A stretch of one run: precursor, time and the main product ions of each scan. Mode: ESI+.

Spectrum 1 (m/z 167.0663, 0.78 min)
{"x": [84.9568, 104.9777, 123.0730, 125.0886, 138.9876, 143.9659, 154.9139, 162.0032, 164.8508, 167.0699], "intensity": [0.05, 0.06, 0.05, 0.04, 0.04, 0.04, 0.02, 0.08, 0.05, 1.00]}

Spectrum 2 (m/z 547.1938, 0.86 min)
{"x": [149.0619, 157.0782, 175.0106, 233.0322, 233.0765, 234.0818, 250.8996, 267.0597, 283.0085, 327.0095, 331.0996, 337.0140, 337.1036, 338.1071, 339.0894, 365.1414, 393.3148, 547.1874], "intensity": [0.06, 0.03, 0.03, 0.05, 0.19, 0.03, 0.04, 0.03, 0.04, 0.03, 0.03, 0.05, 1.00, 0.21, 0.04, 0.06, 0.03, 0.03]}

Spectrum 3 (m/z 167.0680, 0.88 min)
{"x": [84.9601, 93.0722, 102.9668, 111.0703, 131.0861, 167.0683], "intensity": [0.13, 0.04, 0.09, 0.11, 0.15, 1.00]}

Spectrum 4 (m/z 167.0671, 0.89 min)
{"x": [84.9548, 93.0637, 105.0311, 108.0461, 125.9860, 126.9536, 143.9962, 149.1002, 162.0089, 167.0703], "intensity": [0.15, 0.07, 0.18, 0.09, 0.10, 0.17, 0.46, 0.08, 0.28, 1.00]}

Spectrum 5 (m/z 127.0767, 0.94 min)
{"x": [84.9633, 99.0818, 127.0743], "intensity": [0.24, 0.43, 1.00]}

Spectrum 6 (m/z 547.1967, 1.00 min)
{"x": [115.9701, 177.0453, 205.0672, 232.1749, 233.0794, 234.0853, 261.1046, 337.1012, 338.1012, 339.1091, 345.0466, 365.1429, 545.1798], "intensity": [0.03, 0.02, 0.02, 0.02, 0.17, 0.04, 0.02, 1.00, 0.29, 0.04, 0.02, 0.04, 0.02]}

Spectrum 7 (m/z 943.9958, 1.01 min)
{"x": [241.1409, 337.0955, 352.8652, 477.1021, 480.8793, 522.1375, 530.2393, 554.8840, 591.1832, 755.0800, 766.0787, 774.0403, 790.9883, 902.7904, 943.9922], "intensity": [0.07, 0.12, 0.06, 0.06, 0.05, 0.07, 0.09, 0.09, 0.11, 0.06, 0.04, 0.08, 0.09, 0.02, 1.00]}

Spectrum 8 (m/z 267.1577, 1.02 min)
{"x": [167.0699, 172.9828, 179.0331, 194.0401, 207.0430, 208.0568, 223.1696, 239.9764, 245.0471, 246.0546, 265.2487, 267.1562], "intensity": [0.13, 0.08, 0.11, 0.14, 0.10, 0.12, 0.08, 0.10, 0.12, 0.03, 0.11, 1.00]}

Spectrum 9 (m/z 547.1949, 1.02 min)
{"x": [233.0750, 234.0779, 250.9143, 337.0056, 337.1012, 338.1103, 339.1091, 373.0709], "intensity": [0.14, 0.03, 0.03, 0.04, 1.00, 0.23, 0.05, 0.02]}

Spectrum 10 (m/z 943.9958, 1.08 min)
{"x": [176.0652, 177.0467, 209.0851, 267.2236, 320.2141, 323.9614, 331.0972, 412.0819, 429.8105, 435.3381, 567.7094, 687.0753, 929.2820, 943.9886], "intensity": [0.05, 0.07, 0.04, 0.02, 0.06, 0.04, 0.03, 0.02, 0.05, 0.03, 0.04, 0.03, 0.02, 1.00]}

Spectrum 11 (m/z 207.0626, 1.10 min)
{"x": [106.0389, 149.0968, 173.1255, 196.9920, 203.0511, 207.0665], "intensity": [0.22, 0.15, 0.11, 0.25, 0.03, 1.00]}

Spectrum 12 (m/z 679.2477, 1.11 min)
{"x": [175.0383, 253.0745, 299.0449, 336.9750, 337.0245, 337.0976, 337.2080, 338.1045, 339.0809, 339.1056, 365.1362, 366.0755, 366.1316, 367.1367, 368.1154, 417.9812, 430.0171, 493.0835], "intensity": [0.02, 0.03, 0.04, 0.02, 0.06, 0.37, 0.02, 0.07, 0.03, 0.02, 1.00, 0.03, 0.17, 0.03, 0.04, 0.02, 0.02, 0.03]}

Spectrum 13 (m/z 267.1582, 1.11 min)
{"x": [95.0815, 125.0391, 172.9768, 181.1294, 228.0273, 245.9782, 249.1547, 267.1544], "intensity": [0.15, 0.20, 0.18, 0.16, 0.06, 0.04, 0.10, 1.00]}

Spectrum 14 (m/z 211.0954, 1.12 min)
{"x": [105.0227, 105.0374, 106.0381, 149.0562, 150.0613, 167.0676, 183.0491, 186.9945, 187.0229, 188.0246, 195.1236, 206.1323, 211.0922], "intensity": [0.18, 0.28, 0.27, 1.00, 0.33, 0.11, 0.08, 0.07, 0.10, 0.06, 0.09, 0.05, 0.67]}

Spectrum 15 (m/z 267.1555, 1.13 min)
{"x": [189.0540, 207.0671, 209.0922, 209.1137, 248.0292, 248.0817, 248.2372, 251.2479, 265.2447, 267.1577], "intensity": [0.13, 0.08, 0.11, 0.12, 0.15, 0.20, 0.14, 0.08, 0.16, 1.00]}

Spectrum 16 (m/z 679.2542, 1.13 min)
{"x": [137.1830, 175.0288, 295.1416, 329.1475, 337.0267, 337.1035, 337.1634, 337.3976, 338.1079, 339.0991, 365.1387, 366.1359, 367.1282, 368.3277, 373.1765, 384.9403, 550.3665, 567.1296], "intensity": [0.03, 0.04, 0.05, 0.04, 0.06, 0.52, 0.03, 0.05, 0.20, 0.04, 1.00, 0.17, 0.08, 0.03, 0.03, 0.04, 0.02, 0.03]}

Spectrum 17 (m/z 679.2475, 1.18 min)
{"x": [206.0455, 335.1306, 337.0524, 337.1062, 338.0311, 338.1051, 339.0995, 347.0376, 365.0185, 365.1328, 366.0232, 366.0974, 366.1346, 367.1257, 368.0372, 368.1407, 493.0943], "intensity": [0.03, 0.03, 0.05, 0.40, 0.03, 0.11, 0.03, 0.03, 0.06, 1.00, 0.02, 0.03, 0.10, 0.03, 0.03, 0.02, 0.03]}

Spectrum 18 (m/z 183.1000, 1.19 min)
{"x": [90.9418, 93.0700, 97.0625, 131.9790, 149.0947, 159.9702, 160.9670, 164.9905, 165.0893, 166.0776, 167.0524, 183.0992], "intensity": [0.04, 0.06, 0.04, 0.09, 0.05, 0.12, 0.05, 0.06, 0.07, 0.04, 0.05, 1.00]}

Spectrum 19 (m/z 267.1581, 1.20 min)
{"x": [209.0757, 249.1581, 259.0565, 261.1353, 265.0556, 267.1560], "intensity": [0.23, 0.17, 0.17, 0.17, 0.09, 1.00]}

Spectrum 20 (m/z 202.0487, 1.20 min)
{"x": [99.0427, 139.1179, 153.9244, 167.0678, 174.0569, 183.0698, 183.1338], "intensity": [0.36, 0.27, 0.76, 0.96, 1.00, 0.84, 0.93]}

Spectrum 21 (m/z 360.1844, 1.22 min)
{"x": [105.0174, 106.0203, 163.0726, 164.0767, 183.0883, 189.0200, 197.0211, 199.0978, 227.0292, 231.0760, 243.1125, 251.1215, 278.8785, 291.8812, 333.2957, 343.0898, 343.1630, 358.0894], "intensity": [0.05, 0.09, 1.00, 0.08, 0.08, 0.07, 0.08, 0.11, 0.06, 0.07, 0.09, 0.07, 0.05, 0.06, 0.05, 0.06, 0.12, 0.07]}

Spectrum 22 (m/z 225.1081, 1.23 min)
{"x": [105.0331, 127.0758, 137.0726, 139.0170, 214.0127, 221.0334], "intensity": [0.67, 0.75, 0.73, 0.99, 0.76, 1.00]}

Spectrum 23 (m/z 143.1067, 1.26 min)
{"x": [85.0624, 91.0507, 97.0708, 97.1084, 97.9683, 102.9722, 107.0836, 125.0739, 125.0956], "intensity": [0.13, 0.38, 0.42, 0.30, 0.21, 0.38, 0.55, 0.13, 1.00]}

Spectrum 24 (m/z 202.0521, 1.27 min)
{"x": [87.0199, 87.0353, 137.0543, 169.0762, 179.9884, 184.9700, 185.0796, 202.0521], "intensity": [0.24, 0.19, 0.13, 0.20, 0.14, 0.07, 0.08, 1.00]}

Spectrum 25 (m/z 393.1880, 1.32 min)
{"x": [149.0174, 176.0712, 181.1627, 183.0916, 184.1124, 196.1287, 211.0563, 233.0164, 233.0781, 234.0824, 235.0547, 235.0907, 330.1578, 345.1521, 347.1826, 349.1577, 368.9842, 373.0450], "intensity": [0.06, 0.05, 0.05, 0.11, 0.07, 0.04, 0.05, 0.05, 1.00, 0.22, 0.07, 0.07, 0.08, 0.04, 0.09, 0.05, 0.04, 0.05]}

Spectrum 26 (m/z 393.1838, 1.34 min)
{"x": [167.0247, 178.0869, 183.0917, 183.1119, 184.0930, 199.0647, 221.1196, 233.0811, 234.0840, 234.1457, 235.0694, 235.0936, 245.0478, 263.0589, 331.2830, 359.1709, 378.3341, 389.2320], "intensity": [0.06, 0.07, 0.11, 0.07, 0.07, 0.05, 0.04, 1.00, 0.30, 0.03, 0.08, 0.06, 0.07, 0.06, 0.06, 0.03, 0.06, 0.04]}

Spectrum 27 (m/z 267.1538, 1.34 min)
{"x": [177.0528, 183.1019, 259.0593, 267.1520], "intensity": [0.12, 0.14, 0.11, 1.00]}

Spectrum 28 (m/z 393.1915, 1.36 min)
{"x": [146.0517, 149.0227, 151.0100, 183.1001, 221.0311, 233.0143, 233.0782, 234.0685, 234.0844, 236.0910, 257.0711, 281.0685, 309.1120, 329.1552, 329.1815, 337.1766, 347.1920, 348.9663], "intensity": [0.05, 0.07, 0.09, 0.16, 0.11, 0.07, 1.00, 0.18, 0.13, 0.07, 0.08, 0.05, 0.05, 0.07, 0.09, 0.05, 0.08, 0.05]}

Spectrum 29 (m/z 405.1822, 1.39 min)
{"x": [183.0484, 183.0795, 199.0565, 216.9802, 217.0734, 228.0514, 235.0911, 243.0650, 245.0234, 245.0684, 246.0596, 249.0564, 259.0572, 263.0776, 265.0852, 295.0980, 359.0898, 359.1790], "intensity": [0.13, 0.21, 0.27, 0.22, 0.44, 0.14, 0.17, 0.16, 0.26, 1.00, 0.14, 0.13, 0.15, 0.48, 0.15, 0.21, 0.16, 0.46]}

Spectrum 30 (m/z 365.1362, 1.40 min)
{"x": [105.0120, 136.0836, 141.0827, 143.0965, 181.0831, 183.0889, 183.1061, 205.0224, 205.0591, 206.0899, 243.0772, 303.0899, 323.3892, 324.9440, 337.0428, 339.2356, 344.9497, 345.1850], "intensity": [0.46, 0.36, 0.52, 0.39, 0.38, 1.00, 0.97, 0.40, 0.26, 0.30, 0.28, 0.48, 0.45, 0.37, 0.29, 0.27, 0.32, 0.23]}

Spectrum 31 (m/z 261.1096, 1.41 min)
{"x": [83.0842, 144.1090, 148.0609, 159.8157, 172.0740, 198.0880, 258.9606, 261.1098], "intensity": [0.06, 0.10, 0.02, 0.05, 0.05, 0.06, 0.01, 1.00]}

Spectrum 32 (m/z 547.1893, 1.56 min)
{"x": [90.9495, 150.0575, 215.0185, 225.0989, 233.0177, 233.0747, 331.2285, 333.9797, 337.0404, 337.0999, 337.9762, 338.1071, 339.0557, 339.1156, 389.0505, 408.0400, 483.0471, 504.1416], "intensity": [0.05, 0.04, 0.04, 0.04, 0.05, 0.22, 0.05, 0.03, 0.07, 1.00, 0.04, 0.20, 0.03, 0.05, 0.04, 0.05, 0.04, 0.05]}

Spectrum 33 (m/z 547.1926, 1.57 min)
{"x": [180.9896, 231.0675, 231.1024, 233.0824, 234.0611, 326.1204, 337.0100, 337.1043, 338.1052, 339.0916, 365.0555, 365.1209, 366.1202, 373.1500, 375.0694, 387.2318, 407.0606, 501.2508], "intensity": [0.03, 0.03, 0.06, 0.17, 0.04, 0.04, 0.03, 1.00, 0.21, 0.08, 0.03, 0.04, 0.03, 0.03, 0.05, 0.03, 0.04, 0.04]}

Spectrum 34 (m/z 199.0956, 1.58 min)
{"x": [108.0864, 115.9828, 167.0420, 170.0890, 170.1140, 176.9638, 181.0897, 183.1075], "intensity": [0.82, 0.58, 0.88, 0.66, 0.72, 1.00, 0.74, 0.49]}

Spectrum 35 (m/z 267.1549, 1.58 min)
{"x": [136.0527, 153.1303, 161.1217, 178.1325, 181.0768, 193.0020, 217.0242, 230.0316, 247.0677], "intensity": [0.51, 1.00, 0.65, 0.72, 0.53, 0.38, 0.85, 0.64, 0.35]}

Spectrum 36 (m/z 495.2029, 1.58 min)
{"x": [177.0906, 181.0874, 185.0867, 225.0962, 238.0540, 247.1020, 263.2372, 267.1196, 287.0718, 324.0988, 335.2025, 336.9665, 337.0148, 337.0656, 337.1059, 338.1103, 339.1096, 492.9997], "intensity": [0.04, 0.06, 0.04, 0.03, 0.05, 0.03, 0.03, 0.04, 0.03, 0.03, 0.03, 0.05, 0.06, 0.23, 1.00, 0.20, 0.12, 0.03]}

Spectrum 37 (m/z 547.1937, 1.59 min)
{"x": [79.0708, 197.0013, 202.9467, 233.0008, 233.0798, 234.0667, 261.1118, 267.1552, 283.1622, 305.0823, 337.0134, 337.1036, 338.1147, 339.0900, 385.0845, 390.9406, 391.1497, 433.8987], "intensity": [0.03, 0.03, 0.04, 0.04, 0.23, 0.05, 0.03, 0.04, 0.03, 0.02, 0.02, 1.00, 0.17, 0.06, 0.03, 0.04, 0.05, 0.03]}

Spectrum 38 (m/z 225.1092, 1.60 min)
{"x": [149.1371, 170.0587, 183.1011, 187.0793], "intensity": [0.80, 0.78, 1.00, 0.39]}

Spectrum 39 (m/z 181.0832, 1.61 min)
{"x": [97.9876, 105.0295, 110.9187, 113.9639, 141.9581, 157.9797, 159.9706, 163.0687, 164.0728, 165.0905, 181.0810], "intensity": [0.02, 0.01, 0.02, 0.02, 0.02, 0.01, 0.04, 0.01, 0.01, 0.02, 1.00]}

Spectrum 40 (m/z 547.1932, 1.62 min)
{"x": [171.0561, 225.7916, 233.0539, 233.0832, 234.0649, 238.9590, 256.9528, 279.0881, 335.1905, 337.1031, 338.1084, 338.2320, 339.0839, 339.1120, 365.1073, 387.1703, 444.0756, 508.1176], "intensity": [0.03, 0.03, 0.05, 0.20, 0.04, 0.03, 0.03, 0.02, 0.02, 1.00, 0.14, 0.03, 0.02, 0.05, 0.03, 0.03, 0.03, 0.04]}

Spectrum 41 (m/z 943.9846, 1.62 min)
{"x": [257.9648, 566.9298, 651.4838, 657.9774, 665.3669, 690.0433, 766.0760, 931.1236, 943.9931], "intensity": [0.08, 0.10, 0.10, 0.12, 0.12, 0.04, 0.06, 0.08, 1.00]}

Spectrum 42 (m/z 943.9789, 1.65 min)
{"x": [259.0976, 261.0656, 369.1514, 409.1175, 442.3275, 499.0994, 541.1213, 545.0479, 581.0185, 604.1230, 671.1417, 765.0695, 786.2798, 808.0504, 835.8615, 885.0263, 940.9763, 941.2877], "intensity": [0.82, 0.59, 0.92, 1.00, 0.44, 0.61, 0.72, 0.80, 0.57, 0.49, 0.56, 0.67, 0.41, 0.77, 0.74, 0.62, 0.57, 0.84]}

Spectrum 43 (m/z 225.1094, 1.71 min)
{"x": [109.0420, 135.1184, 185.0157, 202.9697, 215.0262, 225.1116], "intensity": [0.07, 0.07, 0.10, 0.06, 0.09, 1.00]}

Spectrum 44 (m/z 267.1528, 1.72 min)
{"x": [110.0625, 113.0876, 166.9698, 167.0414, 223.2040, 227.0256, 244.0133, 244.9991, 245.0250, 247.0624, 265.1360], "intensity": [0.85, 0.53, 0.58, 0.65, 0.76, 0.62, 0.70, 0.70, 1.00, 0.73, 0.68]}

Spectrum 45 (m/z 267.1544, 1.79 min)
{"x": [119.0898, 233.0116, 247.0544, 249.1095, 250.0958, 251.1995, 265.1130, 267.1564], "intensity": [0.23, 0.12, 0.22, 0.29, 0.19, 0.12, 0.11, 1.00]}

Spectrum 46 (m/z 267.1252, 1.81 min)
{"x": [154.1335, 207.0636, 221.0798, 225.0325, 227.0252, 231.0980, 233.2260, 257.0360, 261.1004, 263.0964, 265.0670, 267.1221], "intensity": [0.43, 0.29, 0.23, 0.31, 0.32, 0.38, 0.33, 0.26, 0.10, 0.11, 0.42, 1.00]}

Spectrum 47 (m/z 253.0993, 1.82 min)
{"x": [93.0727, 149.1331, 169.0738, 181.0899, 189.0063, 189.0399, 203.0612, 209.0107, 217.1126, 237.0380, 239.0473], "intensity": [0.89, 0.80, 0.84, 0.87, 0.84, 1.00, 0.89, 0.62, 0.76, 0.84, 0.80]}

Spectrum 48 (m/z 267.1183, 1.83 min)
{"x": [80.0602, 165.0959, 205.0367, 209.0667, 214.1075, 233.1747, 239.0831, 240.0709, 245.0171, 248.1815, 249.0920, 265.1413, 267.1217], "intensity": [0.06, 0.12, 0.05, 0.15, 0.14, 0.10, 0.14, 0.17, 0.09, 0.08, 0.05, 0.08, 1.00]}

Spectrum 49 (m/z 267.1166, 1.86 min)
{"x": [99.0475, 117.0654, 125.0592, 133.1004, 167.0720, 189.0985, 193.0361, 200.0300, 203.1378, 209.0865, 225.0105, 237.0585, 249.1810, 249.2627, 267.1191], "intensity": [0.10, 0.06, 0.06, 0.10, 0.09, 0.08, 0.10, 0.07, 0.07, 0.05, 0.11, 0.08, 0.03, 0.03, 1.00]}

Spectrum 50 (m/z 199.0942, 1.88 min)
{"x": [95.0527, 98.9755, 99.0408, 104.9910, 105.0362, 109.1045, 135.0800, 135.1164, 139.0688, 141.0591, 149.9547, 153.0851, 165.0657, 181.0349, 181.0755, 183.1004, 193.0285, 199.0905], "intensity": [0.08, 0.11, 0.21, 0.12, 0.11, 0.15, 0.06, 0.08, 0.11, 0.12, 0.09, 0.09, 0.09, 0.10, 0.14, 0.23, 0.10, 1.00]}

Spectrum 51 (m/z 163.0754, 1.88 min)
{"x": [105.0352, 163.0779], "intensity": [0.20, 1.00]}

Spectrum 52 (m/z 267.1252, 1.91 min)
{"x": [163.0248, 171.1135, 186.0262, 199.0704, 199.0954, 205.0501, 209.0720, 217.0792, 218.9138, 221.0779, 247.2339, 249.0657, 249.1136, 249.1542, 265.1258, 265.2494], "intensity": [0.39, 0.25, 0.41, 0.64, 0.42, 0.74, 0.36, 0.38, 0.16, 0.34, 0.62, 0.67, 0.55, 0.51, 1.00, 0.53]}

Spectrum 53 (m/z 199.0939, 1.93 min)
{"x": [99.0506, 109.1015, 125.1033, 147.0716, 163.1504, 181.0419, 181.0849, 183.1013, 199.0938], "intensity": [0.09, 0.02, 0.04, 0.07, 0.07, 0.05, 0.19, 0.16, 1.00]}

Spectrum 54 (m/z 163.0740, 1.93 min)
{"x": [105.0313, 135.0806, 163.0779], "intensity": [0.12, 0.14, 1.00]}

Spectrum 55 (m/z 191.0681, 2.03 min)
{"x": [127.0234, 127.0692, 139.1005, 143.9870, 155.0638, 155.0889, 160.8772, 165.9124, 191.0658], "intensity": [0.08, 0.13, 0.20, 0.07, 0.06, 0.06, 0.20, 0.08, 1.00]}

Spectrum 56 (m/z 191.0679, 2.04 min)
{"x": [162.0153, 167.9669, 172.1042, 173.0535, 173.1245, 191.0699], "intensity": [0.19, 0.20, 0.20, 0.15, 0.24, 1.00]}

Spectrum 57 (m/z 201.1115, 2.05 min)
{"x": [98.0638, 121.9845, 123.0756, 141.0444, 155.1051, 156.1419, 165.0353, 167.0694, 183.0462, 183.1034, 185.1098, 194.9658, 199.0277], "intensity": [0.34, 0.10, 0.29, 0.20, 0.14, 0.20, 0.28, 0.42, 0.24, 1.00, 0.19, 0.34, 0.24]}

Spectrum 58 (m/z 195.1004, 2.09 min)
{"x": [107.0772, 149.0962, 159.0707, 168.1006, 170.1029, 178.0688], "intensity": [0.85, 0.98, 1.00, 0.38, 0.75, 0.51]}

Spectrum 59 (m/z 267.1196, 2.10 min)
{"x": [171.0718, 178.9912, 187.0512, 188.1037, 201.1270, 204.0629, 205.1357, 216.0197, 220.0335, 227.0786, 265.2230, 267.1193], "intensity": [0.13, 0.17, 0.16, 0.06, 0.12, 0.07, 0.10, 0.06, 0.08, 0.07, 0.11, 1.00]}

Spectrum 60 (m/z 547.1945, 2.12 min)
{"x": [126.0082, 177.9708, 197.1314, 233.0802, 235.0959, 263.0840, 283.1515, 297.9976, 311.0473, 314.9772, 336.9770, 337.1053, 338.1122, 347.1102, 411.9269, 414.1092, 441.0858, 513.1367], "intensity": [0.03, 0.03, 0.03, 0.14, 0.06, 0.04, 0.04, 0.03, 0.03, 0.04, 0.03, 1.00, 0.23, 0.03, 0.04, 0.04, 0.04, 0.03]}

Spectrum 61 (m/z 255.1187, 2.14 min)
{"x": [89.9461, 129.0834, 153.1275, 163.1465, 169.0943, 171.1289, 183.1012, 186.9923, 193.1249, 219.1997, 230.8914, 236.0775, 236.1224, 237.2244, 239.1303, 249.0466, 253.0984, 255.1198], "intensity": [0.07, 0.07, 0.07, 0.06, 0.06, 0.06, 0.04, 0.07, 0.06, 0.02, 0.07, 0.06, 0.04, 0.06, 0.16, 0.09, 0.06, 1.00]}

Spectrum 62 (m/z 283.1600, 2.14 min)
{"x": [139.1113, 157.0287, 163.0759, 163.1446, 165.0251, 165.1237, 177.0782, 177.1683, 194.1217, 195.1695, 201.0750, 213.1815, 225.1104, 243.1410, 247.2250, 265.2578, 267.0961, 267.1373], "intensity": [0.54, 0.42, 0.71, 0.37, 0.42, 0.40, 0.37, 0.50, 0.37, 0.62, 0.38, 0.46, 0.37, 0.50, 1.00, 0.89, 0.43, 0.58]}

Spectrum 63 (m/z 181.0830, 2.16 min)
{"x": [81.0464, 85.0668, 95.0530, 99.0411, 123.0824, 125.0530, 147.0791, 159.9668, 162.0034, 162.0594, 163.0743, 165.0950, 175.9725, 177.9772, 181.0837], "intensity": [0.10, 0.11, 0.11, 0.11, 0.13, 0.11, 0.11, 0.12, 0.14, 0.09, 0.09, 0.10, 0.10, 0.09, 1.00]}

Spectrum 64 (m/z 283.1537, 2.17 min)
{"x": [95.0662, 105.0357, 115.0408, 139.1455, 167.1012, 177.0727, 177.1142, 191.1842, 207.1006, 209.0347, 209.1873, 247.1340, 254.1149, 260.0613, 263.0850, 265.1442, 265.2553, 281.1415], "intensity": [0.78, 0.57, 0.43, 0.63, 0.66, 0.42, 0.53, 0.55, 0.79, 0.47, 0.44, 0.50, 0.50, 0.51, 0.44, 0.41, 1.00, 0.87]}

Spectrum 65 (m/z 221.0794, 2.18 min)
{"x": [105.0300, 176.0483, 185.0268, 203.0565, 211.0307, 218.0086, 221.0819], "intensity": [0.05, 0.03, 0.04, 0.04, 0.03, 0.03, 1.00]}

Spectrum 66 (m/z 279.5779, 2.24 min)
{"x": [97.1048, 99.0437, 101.0001, 105.0346, 111.1152, 120.0818, 170.0585, 184.0625, 185.0869, 201.0444, 209.0575, 217.1031, 221.0596, 221.0850, 240.0071, 250.0729, 255.0286, 259.0420], "intensity": [0.19, 0.21, 0.18, 0.19, 0.19, 0.28, 0.32, 0.46, 0.40, 0.21, 0.25, 0.18, 0.18, 1.00, 0.22, 0.24, 0.19, 0.24]}

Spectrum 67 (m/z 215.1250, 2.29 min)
{"x": [99.0431, 107.0920, 111.0783, 125.0580, 133.1069, 143.1072, 156.0769, 176.0294, 181.0867, 191.9538, 192.0508, 196.0735, 199.0213, 199.0844, 199.1059, 200.0238, 215.1249], "intensity": [0.18, 0.13, 0.15, 0.16, 0.04, 0.15, 0.15, 0.17, 0.09, 0.14, 0.19, 0.16, 0.11, 0.21, 0.16, 0.10, 1.00]}

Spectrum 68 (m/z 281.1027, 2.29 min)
{"x": [116.9892, 121.0909, 127.0417, 141.1450, 152.0476, 158.9853, 171.0978, 184.9774, 185.0749, 185.1512, 196.0632, 209.0572, 247.1033, 263.0870, 264.0961, 265.2599, 279.1080, 279.1455], "intensity": [0.50, 0.50, 0.48, 0.50, 0.48, 0.46, 0.58, 0.45, 0.62, 0.53, 0.54, 0.45, 0.50, 0.56, 0.80, 0.47, 1.00, 0.60]}

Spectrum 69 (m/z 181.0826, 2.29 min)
{"x": [109.0697, 115.9964, 121.0252, 123.0462, 134.0217, 135.0759, 137.0611, 147.9853, 163.0574, 163.0766, 164.0487, 164.0699], "intensity": [0.06, 0.27, 0.32, 0.34, 0.34, 0.29, 0.42, 0.16, 0.22, 1.00, 0.20, 0.33]}

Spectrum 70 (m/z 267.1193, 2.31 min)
{"x": [143.0658, 155.0613, 175.1152, 177.1245, 189.1207, 198.0986, 208.1167, 213.9212, 221.0323, 223.2062, 225.0966, 242.9928, 249.0544, 251.0777, 265.1349, 265.2170, 265.2392, 267.1190], "intensity": [0.04, 0.04, 0.04, 0.04, 0.05, 0.04, 0.04, 0.05, 0.07, 0.06, 0.05, 0.08, 0.05, 0.03, 0.06, 0.03, 0.04, 1.00]}

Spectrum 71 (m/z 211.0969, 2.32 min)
{"x": [95.0549, 99.0316, 105.0341, 106.0318, 107.0463, 109.0674, 123.1141, 125.0598, 127.1204, 143.9881, 149.0584, 150.0646, 151.0408, 165.0891, 169.1279, 187.9836, 193.1100, 211.0935], "intensity": [0.14, 0.13, 0.44, 0.14, 0.10, 0.15, 0.10, 0.13, 0.10, 0.12, 1.00, 0.10, 0.10, 0.32, 0.18, 0.10, 0.24, 0.76]}

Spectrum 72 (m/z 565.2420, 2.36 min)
{"x": [151.0389, 181.0834, 199.0894, 251.0737, 251.1226, 252.1238, 253.1455, 254.1461, 257.1364, 267.1292, 303.0707, 313.0813, 323.1165, 323.1538, 337.0805, 337.1089, 365.1282, 435.1279], "intensity": [0.04, 0.07, 0.04, 0.06, 1.00, 0.16, 0.04, 0.04, 0.04, 0.05, 0.04, 0.04, 0.07, 0.11, 0.15, 0.20, 0.11, 0.04]}

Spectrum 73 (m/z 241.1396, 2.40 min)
{"x": [123.0811, 137.0315, 147.1075, 163.0793, 164.0792, 165.0977, 172.0814, 181.0572, 181.0899, 181.1290, 187.0958, 207.1442, 215.0565, 222.0295, 223.0908, 223.1277, 225.1364, 241.1417], "intensity": [0.06, 0.05, 0.04, 0.04, 0.04, 0.04, 0.05, 0.05, 0.12, 0.06, 0.04, 0.04, 0.05, 0.05, 0.05, 0.07, 0.06, 1.00]}

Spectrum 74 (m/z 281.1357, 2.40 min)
{"x": [99.0060, 99.0744, 115.0673, 145.0645, 162.1391, 200.0674, 201.1312, 206.0279, 241.0202, 247.1339, 249.1325, 263.0845, 265.1392, 279.0618, 279.0946, 279.1216, 279.1475, 281.1372], "intensity": [0.04, 0.04, 0.03, 0.05, 0.04, 0.05, 0.03, 0.04, 0.03, 0.04, 0.03, 0.05, 0.13, 0.04, 0.08, 0.06, 0.03, 1.00]}

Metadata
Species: Homo sapiens
Mass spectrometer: maXis
Extract: 80% methanol
Method: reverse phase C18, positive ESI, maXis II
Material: skin swab
Clinical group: deceased
Treatment: decomposition of donor body outdoors
Title: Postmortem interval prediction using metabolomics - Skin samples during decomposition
